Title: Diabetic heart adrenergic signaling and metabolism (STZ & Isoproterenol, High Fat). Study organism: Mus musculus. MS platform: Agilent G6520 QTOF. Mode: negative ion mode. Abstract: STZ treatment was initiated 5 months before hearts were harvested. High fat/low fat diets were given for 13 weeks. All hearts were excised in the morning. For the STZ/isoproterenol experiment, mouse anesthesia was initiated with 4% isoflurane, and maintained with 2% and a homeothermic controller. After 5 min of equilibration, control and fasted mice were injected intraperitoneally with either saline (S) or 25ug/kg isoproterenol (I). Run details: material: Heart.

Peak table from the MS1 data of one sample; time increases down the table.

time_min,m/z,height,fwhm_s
21.30,230.917,7.0e2,9
21.31,293.894,1.0e3,7
21.31,290.907,8.2e2,28
21.31,395.868,7.2e2,54
21.31,247.048,7.0e2,9
21.33,408.283,1.0e3,70
21.33,447.273,9.0e2,17
21.35,294.891,1.2e3,93
21.35,299.820,7.8e2,74
21.35,477.273,6.9e2,18
21.38,463.270,1.2e3,75
21.38,501.264,6.9e2,22
21.40,299.818,6.1e2,9
21.40,581.363,5.7e2,30
21.41,476.325,5.7e2,9
21.43,338.894,1.0e3,12
21.43,289.911,9.5e2,24
21.45,275.105,6.6e2,13
21.46,491.267,7.4e2,36
21.48,297.824,1.2e3,40
21.48,711.939,7.5e2,46
21.50,247.052,7.0e2,8
21.50,1010.014,6.9e2,24
21.50,505.280,6.3e2,21
21.53,138.941,7.6e2,43
21.53,501.269,7.0e2,25
21.55,439.876,6.3e2,13
21.56,314.907,1.1e3,91
21.56,473.284,6.4e2,5
21.56,475.297,5.8e2,14
21.58,230.916,9.9e2,51
21.58,330.921,8.8e2,16
21.58,380.903,6.5e2,28
21.60,216.914,6.4e2,36
21.61,505.282,5.9e2,6
21.63,984.005,9.7e2,16
21.66,297.826,8.7e2,46
21.68,275.220,9.9e2,63
21.70,235.925,8.5e2,7
21.70,325.023,6.7e2,18
